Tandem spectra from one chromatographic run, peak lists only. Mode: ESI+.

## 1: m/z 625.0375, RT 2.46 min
very strong (70-100%) | 622.029
medium (10-30%) | 540.007 623.032
weak (0-10%) | 477.990 558.018

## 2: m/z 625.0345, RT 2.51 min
very strong (70-100%) | 622.029
medium (10-30%) | 540.006 623.032
weak (0-10%) | 477.989 558.017

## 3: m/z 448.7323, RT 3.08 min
very strong (70-100%) | 225.099 296.137
medium (10-30%) | 86.096 133.061 208.071 226.103 297.137 409.219 426.244
weak (0-10%) | 87.055 152.083 166.060 179.095 181.106 185.056 197.105 197.133 209.107 213.052 230.077 237.101 242.150 247.104 278.127 304.174 350.186 381.221 410.223

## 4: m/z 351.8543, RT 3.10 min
very strong (70-100%) | 225.100
strong (30-70%) | 296.136
medium (10-30%) | 84.046 86.098 110.071 152.081 175.119 195.087 196.070 197.104 208.072 278.127 289.161
weak (0-10%) | 70.067 116.072 158.095 166.062 168.098 179.093 185.057 207.090 209.102 226.101 238.083 255.108 272.135 290.160 297.142

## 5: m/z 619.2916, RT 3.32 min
very strong (70-100%) | 540.007
strong (30-70%) | 477.990 558.017
medium (10-30%) | 331.955 393.971 413.977 415.972 455.988 475.995
weak (0-10%) | 269.937 287.947 289.945 351.961 373.964 457.983 541.012

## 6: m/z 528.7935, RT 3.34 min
very strong (70-100%) | 364.215
strong (30-70%) | 187.144 364.716 528.791
medium (10-30%) | 345.224 355.705 365.215
weak (0-10%) | 86.096 101.070 112.089 143.119 158.090 175.119 199.109 215.137 227.099 269.125 330.160 355.210 356.201 366.179 484.305

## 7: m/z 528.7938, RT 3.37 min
very strong (70-100%) | 364.214
strong (30-70%) | 187.145 528.793
medium (10-30%) | 215.141 345.225 364.717
weak (0-10%) | 70.066 74.062 86.098 101.072 112.086 116.072 158.096 175.119 199.109 214.089 227.102 232.140 251.169 355.703 356.205 365.215 376.125 383.199 484.304 506.782 507.285

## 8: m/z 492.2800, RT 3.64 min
very strong (70-100%) | 274.187
strong (30-70%) | 175.119 183.150 211.144
medium (10-30%) | 70.064 86.098 157.135 185.128 187.111 257.162 275.190 282.180 316.114 400.217
weak (0-10%) | 112.089 116.071 158.093 158.137 169.100 184.157 201.085 245.074 324.154 372.180 389.222 400.723 429.194

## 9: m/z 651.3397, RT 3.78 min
very strong (70-100%) | 554.299 554.800
strong (30-70%) | 136.076 182.081 239.103
medium (10-30%) | 70.067 165.055 193.097 296.127 440.179 540.297 540.801 555.301
weak (0-10%) | 145.060 202.082 259.101 353.149 402.217 415.191 422.165 434.905 470.254 486.230 545.786 555.805 602.828 603.321 651.346

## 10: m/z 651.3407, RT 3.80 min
very strong (70-100%) | 554.301
strong (30-70%) | 136.076 182.082 239.103 554.802
medium (10-30%) | 70.066 145.062 165.054 193.097 259.107 296.125 540.302 540.803 555.302 602.825
weak (0-10%) | 137.078 172.071 183.087 183.151 240.106 335.140 353.147 402.218 422.166 470.250 518.782 555.803 594.814

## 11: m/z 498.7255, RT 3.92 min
very strong (70-100%) | 120.082
medium (10-30%) | 103.056 110.074 121.085 166.086 225.099 352.164
weak (0-10%) | 131.053 167.091 187.108 197.100 221.127 237.138 308.175 313.155 334.153 335.145 351.135 353.164 369.157 434.173 439.193 478.198 496.220

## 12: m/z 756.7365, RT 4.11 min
very strong (70-100%) | 173.130
strong (30-70%) | 434.205
medium (10-30%) | 128.106 174.131 201.123 258.148 417.177
weak (0-10%) | 86.098 101.072 145.059 159.090 229.118 230.113 240.132 241.119 246.077 257.123 269.128 280.129 294.179 341.184 345.176 351.211 371.190 412.221 440.249 443.285 511.296

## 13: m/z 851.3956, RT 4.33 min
very strong (70-100%) | 344.183
strong (30-70%) | 187.145 215.140 457.268 471.188 585.264
medium (10-30%) | 175.121 212.102 213.087 233.080 343.142 345.186 356.159 454.149 472.186 585.767 586.270 635.287 682.281 785.407 813.327 814.316
weak (0-10%) | 86.098 216.143 243.136 453.169 638.330 683.290

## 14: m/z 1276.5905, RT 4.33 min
very strong (70-100%) | 344.182
strong (30-70%) | 215.142 457.270 471.183 1048.459 1169.522 1276.588
medium (10-30%) | 187.145 326.175 345.183 429.271 472.185 926.399 928.437 1047.959 1048.963 1049.468 1170.518
weak (0-10%) | 243.130 269.125 346.191 643.994 726.374 927.415 958.448 1106.009 1171.508 1172.538

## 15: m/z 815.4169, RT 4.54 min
very strong (70-100%) | 815.414
strong (30-70%) | 110.072 340.126 427.156
medium (10-30%) | 175.123 225.099 304.100 312.129 322.117 409.146 522.233 530.330 540.242 661.366 714.388 714.888 806.412 806.914 807.406
weak (0-10%) | 111.075 278.127 323.117 341.129 429.165 705.377 715.384 798.399 807.904

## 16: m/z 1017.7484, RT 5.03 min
very strong (70-100%) | 274.119
strong (30-70%) | 246.122 569.236 765.353
medium (10-30%) | 183.150 275.127 277.120 383.180 421.187 550.232 570.229 766.350 836.395
weak (0-10%) | 120.084 187.088 247.124 271.204 304.128 370.169 383.682 385.143 414.159 551.234 552.202 767.381 837.394 860.444 994.424

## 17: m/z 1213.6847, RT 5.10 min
very strong (70-100%) | 1213.686
weak (0-10%) | 169.132 197.131 310.217 381.214 395.227 439.262 492.292 498.287 508.279 510.252 526.288 591.347 592.349 624.356 819.466

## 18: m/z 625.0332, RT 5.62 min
very strong (70-100%) | 622.029
medium (10-30%) | 540.006 623.031
weak (0-10%) | 477.989

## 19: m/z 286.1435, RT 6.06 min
very strong (70-100%) | 201.054
strong (30-70%) | 171.043
medium (10-30%) | 115.055 135.044 143.052 202.057
weak (0-10%) | 131.000 136.047 144.053 173.061 189.043 286.139

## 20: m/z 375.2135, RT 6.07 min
very strong (70-100%) | 302.187
strong (30-70%) | 209.130 275.177 292.203 293.193
medium (10-30%) | 125.073 208.145 218.131 294.189
weak (0-10%) | 126.057 210.119 219.114 262.253 274.193 276.184 303.193 358.248

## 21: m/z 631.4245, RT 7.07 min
very strong (70-100%) | 335.190 353.201
strong (30-70%) | 317.181
medium (10-30%) | 336.193 354.204
weak (0-10%) | 318.185

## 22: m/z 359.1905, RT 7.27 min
very strong (70-100%) | 341.178 359.188
medium (10-30%) | 97.968 342.186
weak (0-10%) | 105.003 128.983 165.022 196.038 236.071 241.073 247.064 265.074 287.097 343.187

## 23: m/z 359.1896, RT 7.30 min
very strong (70-100%) | 341.179 359.190
medium (10-30%) | 110.976 342.183
weak (0-10%) | 84.962 97.969 165.022 167.037 178.030 183.032 202.056 224.071 229.037 247.066 265.075

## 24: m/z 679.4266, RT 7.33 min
very strong (70-100%) | 341.180 359.190
medium (10-30%) | 342.183 360.193 377.201
weak (0-10%) | 343.189 361.201 378.204

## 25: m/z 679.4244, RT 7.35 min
very strong (70-100%) | 341.180 359.189
medium (10-30%) | 342.184 360.196 361.205 377.199
weak (0-10%) | 343.194 378.204 379.215

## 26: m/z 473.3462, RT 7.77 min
very strong (70-100%) | 473.345
medium (10-30%) | 95.086
weak (0-10%) | 133.103 437.338

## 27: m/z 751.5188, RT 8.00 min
very strong (70-100%) | 751.519
weak (0-10%) | 751.411

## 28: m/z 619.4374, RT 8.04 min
very strong (70-100%) | 540.007
strong (30-70%) | 477.990 558.018 619.441
medium (10-30%) | 393.972 413.977 415.973 455.988 475.995
weak (0-10%) | 269.936 289.945 311.948 331.953 351.961 457.984 541.008

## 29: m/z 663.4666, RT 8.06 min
very strong (70-100%) | 663.466
weak (0-10%) | 547.307

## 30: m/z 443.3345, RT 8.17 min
very strong (70-100%) | 443.335
medium (10-30%) | 441.236
weak (0-10%) | 139.111 176.990 195.103 303.179 389.334

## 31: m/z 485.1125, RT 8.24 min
very strong (70-100%) | 485.111
weak (0-10%) | 153.129 199.110

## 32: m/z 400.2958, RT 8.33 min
very strong (70-100%) | 114.066
medium (10-30%) | 109.100
weak (0-10%) | 81.068 115.071 117.960

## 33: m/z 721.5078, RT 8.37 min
very strong (70-100%) | 721.507
weak (0-10%) | 373.218

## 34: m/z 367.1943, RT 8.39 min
very strong (70-100%) | 367.194
weak (0-10%) | 95.087 97.969 115.981 133.104 165.059 179.042 191.038 205.037 209.048 227.058 237.080 249.085 296.139 331.218

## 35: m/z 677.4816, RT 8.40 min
very strong (70-100%) | 677.482
medium (10-30%) | 353.267
weak (0-10%) | 331.219 350.257 351.226 354.264 367.200 369.230 373.211

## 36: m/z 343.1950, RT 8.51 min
very strong (70-100%) | 343.195
weak (0-10%) | 123.013 171.031 183.034 211.066

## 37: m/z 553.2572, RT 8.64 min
very strong (70-100%) | 553.257
strong (30-70%) | 550.629
weak (0-10%) | 121.103 419.182 420.196 551.638

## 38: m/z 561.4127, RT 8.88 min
very strong (70-100%) | 561.412
medium (10-30%) | 559.126 559.409
weak (0-10%) | 137.103 281.165 337.233 339.249 558.389

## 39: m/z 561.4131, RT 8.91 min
very strong (70-100%) | 559.131
strong (30-70%) | 561.412
weak (0-10%) | 281.174 339.252 559.406

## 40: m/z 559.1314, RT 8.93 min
very strong (70-100%) | 559.131
weak (0-10%) | 73.049 80.947 223.065 224.069 225.050 226.046 227.041 281.048 281.171 283.047 285.015 286.018 287.009 299.064 300.058 301.065 301.209 339.255 356.070 357.067 358.067

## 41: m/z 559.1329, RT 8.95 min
very strong (70-100%) | 559.130
weak (0-10%) | 223.062 225.061 226.045 281.172 285.007 286.010 301.058 339.250 357.069 541.387 557.384

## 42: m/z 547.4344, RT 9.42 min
very strong (70-100%) | 95.085 397.310 545.413
strong (30-70%) | 97.103 133.099 433.330

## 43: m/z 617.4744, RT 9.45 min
very strong (70-100%) | 540.005 617.474
strong (30-70%) | 477.989 558.018 615.458
medium (10-30%) | 331.957 393.969 413.977 415.971 455.991 475.995
weak (0-10%) | 291.938 311.947 329.955 335.223 337.235 339.253 351.960 353.953 373.966 395.969 457.978

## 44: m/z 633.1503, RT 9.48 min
very strong (70-100%) | 633.149
weak (0-10%) | 149.046 223.064 224.065 225.047 226.045 227.039 269.003 281.051 283.048 285.010 286.011 287.009 299.060 300.065 301.062 355.072 356.071 357.068 358.067 359.033 360.031 361.032 371.104 372.092 373.097 375.099 431.084

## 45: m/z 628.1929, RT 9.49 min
very strong (70-100%) | 355.069
strong (30-70%) | 223.064 299.061 356.072
medium (10-30%) | 224.066 225.044 266.998 281.052 285.009 341.019 357.068 359.028 371.101 429.091
weak (0-10%) | 73.047 149.044 167.056 207.034 286.009 287.005 297.080 300.066 301.059 360.027 372.102 373.096 625.035

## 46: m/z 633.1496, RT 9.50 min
very strong (70-100%) | 633.149
medium (10-30%) | 357.068
weak (0-10%) | 207.034 223.063 224.065 225.060 226.043 227.043 266.997 268.998 281.049 283.045 285.009 286.014 287.005 299.059 300.059 301.062 302.057 343.019 355.070 356.066 358.067 359.068 361.028 373.098 374.098 431.083

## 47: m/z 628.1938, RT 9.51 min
very strong (70-100%) | 223.064 355.070
strong (30-70%) | 285.011 299.061 356.072
medium (10-30%) | 224.064 225.045 226.043 267.000 281.051 286.011 300.063 301.059 341.017 357.068 359.031 360.034 371.102
weak (0-10%) | 73.047 167.058 297.082 361.029 372.101 373.082 429.087 625.032

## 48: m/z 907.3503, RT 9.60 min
very strong (70-100%) | 907.349
weak (0-10%) | 119.086 515.199 515.237 887.372 888.394

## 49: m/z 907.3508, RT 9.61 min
very strong (70-100%) | 907.350
weak (0-10%) | 119.087 158.962 283.016 284.817 515.195 768.292 886.380 887.368

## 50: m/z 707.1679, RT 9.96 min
very strong (70-100%) | 707.168
weak (0-10%) | 90.979 167.061 184.892 223.063 281.052 282.053 285.015 297.083 299.063 301.061 343.014 355.073 356.071 357.068 358.072 359.028 360.026 361.025 362.021 371.106 372.100 430.087 431.081 705.551

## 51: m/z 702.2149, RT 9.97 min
very strong (70-100%) | 355.070
strong (30-70%) | 223.064 299.064 356.073 359.029
medium (10-30%) | 225.046 281.050 285.012 341.021 357.066 360.033 361.025 371.103 372.106 429.091 430.087
weak (0-10%) | 73.049 149.045 207.032 266.997 286.012 287.007 300.060 301.061 342.018 373.088 431.083 445.115

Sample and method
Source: Homo sapiens
Acquired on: maXis
Sample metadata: method: C18 reverse phase, positive ESI, Bruker maXis Impact HD; extract: ethanol-water (9:1); clinical group: depression; material: blood plasma
Title: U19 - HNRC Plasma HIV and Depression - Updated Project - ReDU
